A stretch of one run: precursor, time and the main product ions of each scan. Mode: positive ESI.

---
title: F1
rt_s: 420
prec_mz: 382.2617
MZ: [109.106, 133.084, 144.036, 169.202, 239.239, 259.206, 362.292, 363.311, 365.318, 382.264]
i: [53, 45, 78, 51, 100, 43, 43, 94, 45, 70]

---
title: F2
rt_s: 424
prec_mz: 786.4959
MZ: [148.988, 150.988, 238.252, 387.219, 388.222, 409.193, 421.191, 439.204, 752.446, 784.433]
i: [20, 11, 11, 100, 26, 25, 14, 24, 13, 11]

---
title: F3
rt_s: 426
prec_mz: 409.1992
MZ: [133.920, 159.978, 182.096, 189.094, 254.149, 280.930, 331.231, 373.264, 377.307, 409.201]
i: [9, 14, 10, 8, 12, 9, 8, 9, 10, 100]

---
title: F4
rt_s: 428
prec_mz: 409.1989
MZ: [140.067, 166.087, 179.179, 211.758, 233.122, 239.235, 273.250, 283.269, 392.198, 409.199]
i: [20, 25, 17, 19, 18, 23, 17, 23, 19, 100]

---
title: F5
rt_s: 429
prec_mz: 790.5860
MZ: [89.059, 133.088, 134.092, 135.001, 183.203, 316.956, 377.257, 410.201, 787.490, 790.584]
i: [39, 69, 39, 46, 36, 43, 36, 39, 36, 100]

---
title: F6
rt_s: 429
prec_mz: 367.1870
MZ: [91.055, 131.085, 152.097, 301.261, 311.178, 324.346, 351.302, 365.136, 365.234, 367.189]
i: [23, 29, 29, 28, 25, 23, 34, 31, 23, 100]

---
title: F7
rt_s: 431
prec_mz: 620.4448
MZ: [133.091, 155.108, 201.155, 291.236, 365.141, 383.188, 471.308, 491.307, 587.450, 620.441]
i: [38, 31, 36, 37, 36, 34, 32, 33, 44, 100]

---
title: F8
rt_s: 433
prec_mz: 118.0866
MZ: [78.276, 118.086]
i: [14, 100]

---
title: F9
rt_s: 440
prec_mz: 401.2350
MZ: [148.991, 149.984, 174.096, 198.861, 293.006, 302.020, 311.304, 399.307, 399.378, 401.232]
i: [38, 39, 32, 33, 38, 39, 37, 94, 40, 100]

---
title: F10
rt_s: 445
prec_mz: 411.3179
MZ: [85.102, 89.062, 107.071, 199.122, 296.181, 297.686, 307.676, 402.796, 403.311, 403.798]
i: [93, 96, 84, 100, 92, 83, 94, 80, 100, 94]

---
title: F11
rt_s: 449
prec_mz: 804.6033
MZ: [123.142, 133.086, 177.113, 307.259, 311.297, 367.201, 401.269, 465.341, 677.485, 804.602]
i: [16, 31, 27, 16, 18, 17, 17, 17, 16, 100]

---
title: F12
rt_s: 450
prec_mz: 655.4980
MZ: [81.918, 133.088, 134.095, 141.168, 177.113, 197.133, 284.182, 329.306, 653.431, 655.506]
i: [34, 100, 38, 56, 57, 33, 33, 39, 43, 93]

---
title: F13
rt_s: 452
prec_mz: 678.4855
MZ: [149.094, 155.142, 184.910, 227.136, 278.845, 284.909, 378.300, 407.241, 675.536, 678.481]
i: [20, 18, 19, 25, 18, 21, 19, 22, 32, 100]

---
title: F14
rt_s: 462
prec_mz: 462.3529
MZ: [89.059, 99.114, 127.144, 199.128, 340.710, 348.722, 409.358, 409.832, 453.837, 456.318]
i: [100, 77, 65, 79, 64, 44, 45, 47, 73, 46]

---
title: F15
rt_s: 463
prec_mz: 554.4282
MZ: [103.081, 128.149, 135.119, 161.104, 167.062, 215.129, 221.136, 313.313, 331.748, 459.923]
i: [60, 67, 60, 65, 64, 100, 62, 66, 63, 61]

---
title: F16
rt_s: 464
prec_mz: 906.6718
MZ: [133.087, 177.117, 229.115, 251.128, 290.205, 331.205, 450.786, 557.290, 583.333, 906.666]
i: [71, 43, 44, 52, 48, 48, 41, 46, 41, 100]

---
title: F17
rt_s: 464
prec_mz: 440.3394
MZ: [84.086, 117.092, 126.067, 133.086, 166.092, 265.168, 287.027, 319.196, 326.705, 396.861]
i: [56, 46, 53, 100, 50, 47, 52, 53, 48, 48]

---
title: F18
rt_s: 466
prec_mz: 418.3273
MZ: [133.087, 143.061, 171.135, 172.142, 195.123, 209.007, 211.150, 226.956, 371.215, 410.827]
i: [30, 28, 100, 30, 28, 32, 37, 27, 37, 28]

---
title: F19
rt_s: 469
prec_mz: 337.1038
MZ: [95.084, 107.967, 111.111, 124.071, 151.096, 153.091, 251.201, 301.281, 333.950, 337.109]
i: [45, 64, 60, 45, 43, 59, 51, 55, 30, 100]

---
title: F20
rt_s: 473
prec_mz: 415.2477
MZ: [140.071, 147.120, 148.987, 166.999, 171.061, 367.209, 399.358, 410.231, 413.269, 415.250]
i: [17, 18, 100, 21, 22, 18, 26, 17, 37, 75]

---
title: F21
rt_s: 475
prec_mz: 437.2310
MZ: [87.043, 177.117, 235.200, 271.233, 305.110, 313.272, 320.871, 330.251, 406.147, 437.228]
i: [12, 11, 10, 11, 15, 11, 13, 13, 11, 100]

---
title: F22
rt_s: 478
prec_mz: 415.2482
MZ: [95.086, 125.059, 148.989, 149.987, 151.884, 166.999, 239.239, 381.299, 399.310, 400.311]
i: [18, 28, 100, 15, 17, 33, 22, 25, 32, 22]

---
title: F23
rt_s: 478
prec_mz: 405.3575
MZ: [83.006, 89.058, 107.073, 129.058, 133.084, 134.090, 165.074, 178.119, 195.122, 201.116]
i: [52, 54, 52, 48, 46, 44, 44, 55, 100, 46]

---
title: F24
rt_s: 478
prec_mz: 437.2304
MZ: [109.065, 121.073, 195.034, 273.188, 288.920, 350.802, 402.294, 419.385, 420.359, 437.230]
i: [9, 9, 8, 12, 10, 8, 10, 9, 9, 100]

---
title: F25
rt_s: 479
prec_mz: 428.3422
MZ: [101.062, 183.077, 284.188, 291.286, 339.359, 350.192, 396.992, 410.279, 414.077, 428.345]
i: [13, 11, 12, 14, 10, 11, 11, 10, 12, 100]

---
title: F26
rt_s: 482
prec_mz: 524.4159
MZ: [87.044, 125.134, 191.103, 314.275, 382.323, 507.419, 521.342, 522.345, 522.454, 524.411]
i: [35, 43, 37, 42, 47, 57, 47, 82, 42, 100]

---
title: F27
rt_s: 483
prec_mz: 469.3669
MZ: [137.131, 144.131, 174.140, 185.888, 251.166, 348.713, 391.344, 400.820, 461.343, 469.368]
i: [75, 73, 79, 74, 85, 77, 100, 73, 79, 88]

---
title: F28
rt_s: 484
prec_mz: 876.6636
MZ: [133.086, 133.103, 259.130, 309.245, 347.163, 389.875, 425.170, 469.726, 572.338, 876.670]
i: [29, 43, 31, 28, 27, 35, 29, 31, 27, 100]

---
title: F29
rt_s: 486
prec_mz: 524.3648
MZ: [89.057, 123.043, 133.085, 245.140, 297.299, 339.295, 381.324, 382.338, 507.484, 524.365]
i: [100, 69, 48, 50, 60, 76, 85, 49, 51, 61]

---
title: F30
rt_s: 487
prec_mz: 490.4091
MZ: [101.096, 128.032, 143.101, 199.137, 217.144, 285.811, 313.278, 331.273, 455.376, 456.379]
i: [24, 20, 22, 32, 29, 20, 40, 22, 100, 21]

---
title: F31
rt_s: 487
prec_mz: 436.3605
MZ: [85.102, 184.889, 194.998, 195.124, 205.111, 229.892, 419.383, 420.372, 421.360, 436.357]
i: [60, 100, 71, 77, 57, 56, 62, 60, 69, 68]

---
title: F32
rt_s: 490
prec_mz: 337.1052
MZ: [128.967, 131.085, 133.975, 183.214, 186.908, 202.008, 245.147, 274.056, 319.339, 337.105]
i: [45, 41, 37, 41, 42, 35, 37, 33, 40, 100]

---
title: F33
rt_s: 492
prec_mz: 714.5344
MZ: [177.112, 179.102, 185.024, 290.128, 337.136, 353.253, 629.179, 666.235, 709.197, 714.536]
i: [56, 48, 47, 42, 50, 40, 41, 45, 38, 100]

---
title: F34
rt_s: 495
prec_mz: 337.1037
MZ: [134.092, 140.064, 150.137, 156.990, 184.883, 200.953, 267.104, 319.285, 321.217, 337.104]
i: [37, 37, 30, 31, 29, 37, 41, 48, 42, 100]

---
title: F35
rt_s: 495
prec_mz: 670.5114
MZ: [89.061, 142.159, 162.122, 177.093, 215.153, 217.178, 227.134, 245.166, 273.694, 670.512]
i: [42, 39, 39, 38, 40, 48, 45, 39, 45, 100]

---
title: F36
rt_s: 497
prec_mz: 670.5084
MZ: [133.088, 215.141, 229.139, 244.846, 275.123, 359.984, 361.238, 381.237, 466.217, 670.508]
i: [40, 42, 34, 38, 33, 35, 34, 35, 34, 100]

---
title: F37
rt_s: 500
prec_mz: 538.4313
MZ: [133.085, 147.001, 179.104, 258.979, 263.087, 283.204, 298.170, 494.409, 501.360, 538.427]
i: [21, 26, 28, 20, 22, 20, 20, 20, 21, 100]

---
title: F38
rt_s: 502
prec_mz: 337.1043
MZ: [94.960, 134.998, 140.067, 184.891, 190.912, 205.196, 208.915, 278.898, 294.877, 337.103]
i: [51, 33, 45, 36, 48, 34, 35, 43, 27, 100]

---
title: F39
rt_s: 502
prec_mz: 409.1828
MZ: [90.973, 116.051, 172.116, 184.889, 204.093, 237.066, 240.951, 241.207, 322.197, 391.864]
i: [24, 27, 100, 22, 26, 23, 27, 24, 31, 28]

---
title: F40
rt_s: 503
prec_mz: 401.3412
MZ: [129.076, 196.126, 276.242, 291.267, 384.337, 395.287, 399.253, 399.302, 399.328, 401.345]
i: [25, 26, 25, 38, 24, 27, 26, 25, 42, 100]

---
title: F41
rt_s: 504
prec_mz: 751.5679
MZ: [115.114, 173.154, 199.170, 203.168, 225.109, 310.232, 347.293, 365.133, 451.360, 748.552]
i: [64, 100, 62, 57, 63, 66, 55, 63, 58, 59]

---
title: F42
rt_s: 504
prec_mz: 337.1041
MZ: [83.086, 132.985, 149.016, 207.111, 238.142, 270.971, 296.336, 320.283, 323.119, 337.100]
i: [39, 41, 42, 47, 34, 12, 26, 42, 28, 100]

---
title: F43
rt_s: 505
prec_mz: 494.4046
MZ: [97.062, 133.088, 246.129, 249.973, 284.812, 440.759, 449.380, 475.386, 475.417, 494.409]
i: [48, 53, 50, 43, 56, 43, 100, 75, 44, 84]

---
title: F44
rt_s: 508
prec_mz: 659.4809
MZ: [133.084, 137.097, 189.119, 244.081, 293.258, 301.140, 367.247, 650.955, 650.973, 659.486]
i: [58, 50, 42, 40, 40, 40, 42, 69, 41, 100]

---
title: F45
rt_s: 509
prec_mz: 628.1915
MZ: [223.063, 225.049, 254.146, 299.059, 355.070, 356.069, 359.031, 371.100, 541.227, 626.486]
i: [65, 41, 41, 95, 69, 100, 56, 77, 47, 45]

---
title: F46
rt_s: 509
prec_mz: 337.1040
MZ: [97.951, 151.106, 151.979, 302.062, 318.206, 319.290, 335.219, 337.104]
i: [3, 32, 10, 18, 36, 20, 22, 100]

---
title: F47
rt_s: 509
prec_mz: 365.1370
MZ: [151.093, 180.095, 180.875, 208.128, 228.120, 252.877, 277.877, 347.278, 349.263, 365.137]
i: [31, 26, 22, 23, 19, 19, 30, 16, 16, 100]

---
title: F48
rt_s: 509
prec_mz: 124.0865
MZ: [79.050, 82.990, 124.090]
i: [22, 26, 100]

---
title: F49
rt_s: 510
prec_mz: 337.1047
MZ: [82.945, 90.977, 125.136, 149.057, 158.961, 168.043, 190.903, 300.861, 319.292, 337.107]
i: [54, 28, 44, 35, 28, 46, 43, 32, 38, 100]

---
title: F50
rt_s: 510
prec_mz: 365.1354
MZ: [161.018, 177.107, 184.888, 215.071, 233.052, 244.836, 365.136]
i: [51, 43, 100, 37, 38, 37, 86]

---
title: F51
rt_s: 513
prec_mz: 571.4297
MZ: [89.058, 133.085, 177.116, 199.119, 254.955, 323.759, 367.308, 380.279, 438.280, 504.316]
i: [79, 99, 100, 66, 58, 59, 56, 56, 57, 61]

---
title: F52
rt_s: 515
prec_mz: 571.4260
MZ: [102.064, 133.088, 179.126, 263.219, 295.687, 352.805, 430.833, 543.880, 568.459, 571.433]
i: [73, 56, 62, 65, 69, 57, 56, 60, 57, 100]

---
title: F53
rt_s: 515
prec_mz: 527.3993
MZ: [89.061, 210.119, 267.091, 355.798, 518.888, 520.031, 521.371, 522.377, 524.871, 525.356]
i: [79, 87, 76, 78, 85, 81, 76, 75, 82, 100]

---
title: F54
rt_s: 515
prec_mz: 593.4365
MZ: [95.089, 153.158, 257.227, 266.851, 314.924, 364.209, 381.354, 397.380, 397.472, 585.934]
i: [29, 25, 32, 26, 27, 28, 25, 100, 27, 36]

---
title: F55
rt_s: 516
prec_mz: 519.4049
MZ: [107.042, 115.111, 117.103, 125.094, 173.153, 206.900, 234.183, 249.104, 378.278, 500.476]
i: [57, 100, 69, 62, 55, 65, 58, 59, 79, 66]

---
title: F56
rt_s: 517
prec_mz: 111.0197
MZ: [88.006, 97.005, 99.009, 100.015, 106.013, 109.021]
i: [41, 41, 52, 64, 100, 49]

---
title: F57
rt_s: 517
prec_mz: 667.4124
MZ: [90.976, 193.118, 309.282, 311.308, 477.365, 599.427, 600.431, 601.434, 621.413, 664.487]
i: [24, 24, 24, 24, 27, 100, 72, 25, 92, 28]

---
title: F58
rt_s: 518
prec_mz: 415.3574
MZ: [107.964, 116.053, 138.142, 151.094, 157.100, 201.119, 252.877, 413.268, 413.322, 415.358]
i: [26, 27, 32, 27, 31, 31, 25, 25, 35, 100]

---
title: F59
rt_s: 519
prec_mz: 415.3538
MZ: [87.866, 97.101, 170.038, 243.848, 284.816, 296.997, 340.301, 397.379, 413.269, 413.373]
i: [41, 41, 37, 37, 40, 30, 40, 30, 100, 35]

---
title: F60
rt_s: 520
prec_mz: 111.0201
MZ: [100.010, 101.096, 106.012, 107.011]
i: [92, 27, 85, 100]

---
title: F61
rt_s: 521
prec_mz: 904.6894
MZ: [177.107, 178.113, 258.925, 306.893, 309.189, 314.272, 327.831, 502.309, 607.322, 904.699]
i: [100, 47, 52, 46, 59, 47, 46, 54, 51, 88]

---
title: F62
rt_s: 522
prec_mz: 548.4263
MZ: [80.949, 115.112, 173.151, 241.210, 269.717, 337.107, 347.300, 477.243, 540.899, 542.407]
i: [74, 91, 82, 68, 100, 61, 62, 59, 64, 83]

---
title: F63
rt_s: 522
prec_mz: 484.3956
MZ: [102.061, 109.065, 113.056, 123.078, 148.934, 149.094, 153.128, 211.134, 349.218, 474.862]
i: [40, 41, 42, 39, 39, 40, 39, 100, 42, 64]

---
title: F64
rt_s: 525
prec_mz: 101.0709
MZ: [100.086, 100.955, 101.069, 101.179, 101.343]
i: [41, 54, 100, 5, 20]

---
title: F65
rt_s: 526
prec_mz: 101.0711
MZ: [92.747, 101.069]
i: [5, 100]

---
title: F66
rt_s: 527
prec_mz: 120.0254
MZ: [99.017, 99.512, 108.517, 109.520, 110.385]
i: [29, 49, 100, 46, 10]

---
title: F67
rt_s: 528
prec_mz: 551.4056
MZ: [115.111, 117.088, 173.154, 211.032, 214.152, 252.883, 289.239, 371.239, 542.380, 542.893]
i: [100, 42, 63, 42, 45, 48, 72, 44, 45, 47]

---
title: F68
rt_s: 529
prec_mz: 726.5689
MZ: [139.085, 171.140, 174.122, 215.164, 344.730, 387.880, 407.297, 488.874, 724.589, 726.568]
i: [66, 71, 49, 48, 41, 45, 41, 52, 63, 100]

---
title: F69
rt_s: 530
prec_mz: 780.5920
MZ: [117.088, 173.156, 209.890, 231.197, 306.897, 356.795, 394.758, 527.743, 566.825, 780.584]
i: [98, 100, 70, 90, 65, 80, 80, 73, 67, 94]

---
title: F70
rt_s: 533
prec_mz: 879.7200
MZ: [81.076, 118.926, 165.095, 183.047, 451.350, 452.359, 469.363, 592.498, 876.636, 877.640]
i: [28, 31, 29, 28, 100, 26, 90, 27, 53, 46]

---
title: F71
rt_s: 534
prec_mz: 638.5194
MZ: [159.119, 171.137, 172.143, 200.952, 210.945, 334.818, 388.251, 399.209, 552.981, 638.521]
i: [24, 100, 37, 22, 25, 23, 27, 26, 25, 33]

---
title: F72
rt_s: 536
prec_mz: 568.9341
MZ: [146.092, 157.124, 173.152, 217.187, 262.253, 265.271, 270.713, 280.256, 298.270, 552.499]
i: [61, 54, 100, 57, 51, 85, 52, 71, 54, 98]

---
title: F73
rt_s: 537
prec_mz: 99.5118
MZ: [93.694]
i: [100]

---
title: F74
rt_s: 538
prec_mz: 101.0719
MZ: [97.971, 101.072]
i: [33, 100]

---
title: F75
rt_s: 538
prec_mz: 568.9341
MZ: [115.088, 117.091, 145.130, 173.155, 175.136, 280.260, 284.810, 298.741, 423.471, 552.495]
i: [50, 84, 63, 69, 100, 76, 51, 58, 53, 57]

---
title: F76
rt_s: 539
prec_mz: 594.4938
MZ: [89.059, 107.963, 135.013, 171.136, 172.142, 231.178, 250.181, 324.855, 356.290, 592.491]
i: [38, 32, 35, 76, 30, 30, 35, 29, 31, 100]

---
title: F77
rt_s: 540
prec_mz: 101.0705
MZ: [100.510, 101.071, 101.139]
i: [23, 100, 9]

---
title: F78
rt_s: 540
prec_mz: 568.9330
MZ: [107.965, 125.034, 164.060, 184.895, 200.947, 233.180, 352.790, 450.757, 552.492, 564.669]
i: [86, 100, 72, 89, 69, 88, 75, 75, 82, 76]

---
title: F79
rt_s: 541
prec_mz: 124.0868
MZ: [107.916, 124.087]
i: [1, 100]

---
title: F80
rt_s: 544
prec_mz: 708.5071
MZ: [115.079, 224.931, 285.258, 298.304, 383.144, 495.265, 552.337, 607.382, 663.450, 664.458]
i: [41, 42, 46, 39, 63, 100, 41, 51, 82, 58]

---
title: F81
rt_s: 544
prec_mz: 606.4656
MZ: [97.101, 115.112, 117.091, 173.153, 255.237, 299.242, 299.741, 329.305, 356.778, 597.963]
i: [61, 100, 51, 79, 83, 62, 61, 54, 51, 53]

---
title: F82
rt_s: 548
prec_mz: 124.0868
MZ: [93.100, 124.085]
i: [7, 100]

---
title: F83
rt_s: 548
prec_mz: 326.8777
MZ: [90.975, 109.098, 158.965, 159.966, 216.248, 217.076, 304.086, 308.903, 309.225, 325.270]
i: [83, 36, 100, 38, 52, 43, 48, 53, 42, 33]

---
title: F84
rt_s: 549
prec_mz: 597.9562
MZ: [107.965, 115.113, 117.091, 214.152, 231.199, 233.183, 248.991, 249.211, 272.197, 291.236]
i: [60, 93, 100, 69, 93, 66, 61, 76, 68, 75]

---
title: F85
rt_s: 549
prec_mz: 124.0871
MZ: [97.074, 124.087]
i: [16, 100]

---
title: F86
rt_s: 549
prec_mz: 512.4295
MZ: [113.062, 147.114, 161.132, 165.141, 193.121, 211.131, 216.921, 228.895, 273.004, 306.897]
i: [54, 54, 53, 53, 100, 85, 64, 55, 55, 54]

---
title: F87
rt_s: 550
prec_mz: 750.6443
MZ: [117.093, 144.081, 158.967, 255.232, 283.265, 284.268, 308.732, 482.841, 645.474, 750.646]
i: [30, 31, 28, 100, 87, 73, 29, 31, 28, 57]

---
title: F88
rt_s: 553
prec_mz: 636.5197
MZ: [147.115, 256.226, 269.234, 342.759, 384.197, 395.367, 413.374, 414.395, 469.416, 636.512]
i: [52, 49, 54, 58, 58, 86, 100, 62, 55, 75]

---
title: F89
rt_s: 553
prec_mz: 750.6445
MZ: [115.111, 169.205, 175.136, 227.193, 255.233, 283.263, 284.267, 485.334, 518.767, 750.644]
i: [12, 13, 13, 16, 31, 91, 19, 15, 12, 100]

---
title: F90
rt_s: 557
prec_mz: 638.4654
MZ: [214.154, 216.925, 269.726, 270.223, 284.259, 313.202, 352.846, 408.321, 448.300, 635.481]
i: [52, 56, 79, 100, 60, 54, 53, 68, 57, 60]

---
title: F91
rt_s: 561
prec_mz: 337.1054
MZ: [158.966, 163.149, 184.176, 184.892, 190.903, 201.949, 202.081, 213.218, 319.283, 337.108]
i: [12, 35, 26, 21, 22, 18, 29, 28, 25, 100]

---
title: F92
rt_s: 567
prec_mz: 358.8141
MZ: [80.947, 162.908, 163.075, 184.891, 190.902, 216.151, 234.944, 242.837, 317.200, 323.212]
i: [46, 45, 100, 54, 50, 48, 41, 46, 47, 41]

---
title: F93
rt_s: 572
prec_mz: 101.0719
MZ: [100.113, 101.072]
i: [24, 100]

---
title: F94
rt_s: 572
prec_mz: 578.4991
MZ: [102.124, 171.141, 199.169, 200.171, 226.957, 283.259, 286.936, 291.949, 294.863, 362.883]
i: [30, 100, 99, 32, 31, 31, 32, 35, 33, 36]

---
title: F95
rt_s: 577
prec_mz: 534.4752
MZ: [140.067, 171.140, 199.169, 268.294, 283.260, 308.812, 346.782, 517.577, 532.298, 534.467]
i: [35, 65, 100, 35, 53, 42, 35, 34, 34, 39]

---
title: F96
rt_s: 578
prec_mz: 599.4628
MZ: [90.976, 175.052, 183.120, 226.953, 229.025, 281.243, 347.908, 361.446, 362.930, 411.363]
i: [19, 22, 26, 79, 22, 21, 21, 21, 32, 100]

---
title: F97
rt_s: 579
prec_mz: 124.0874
MZ: [123.098, 123.962, 124.037, 124.086]
i: [9, 10, 15, 100]

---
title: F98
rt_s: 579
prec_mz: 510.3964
MZ: [184.884, 216.918, 264.275, 268.265, 306.901, 315.203, 342.851, 371.155, 428.740, 507.183]
i: [70, 100, 40, 52, 40, 39, 48, 44, 47, 47]

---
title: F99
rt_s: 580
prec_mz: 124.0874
MZ: [123.092, 123.966, 124.037, 124.087]
i: [12, 14, 19, 100]

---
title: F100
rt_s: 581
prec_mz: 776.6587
MZ: [115.077, 279.244, 281.255, 295.262, 309.280, 379.961, 418.308, 444.042, 587.745, 776.656]
i: [39, 38, 75, 36, 74, 39, 39, 37, 42, 100]

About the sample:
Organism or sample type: Homo sapiens
Instrument: maXis
Material: skin swab, Foot
Method: C18 positive ESI, maXis Q-TOF
Clinical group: healthy
Time: week 9
Treatment: personal products resumed
Dataset: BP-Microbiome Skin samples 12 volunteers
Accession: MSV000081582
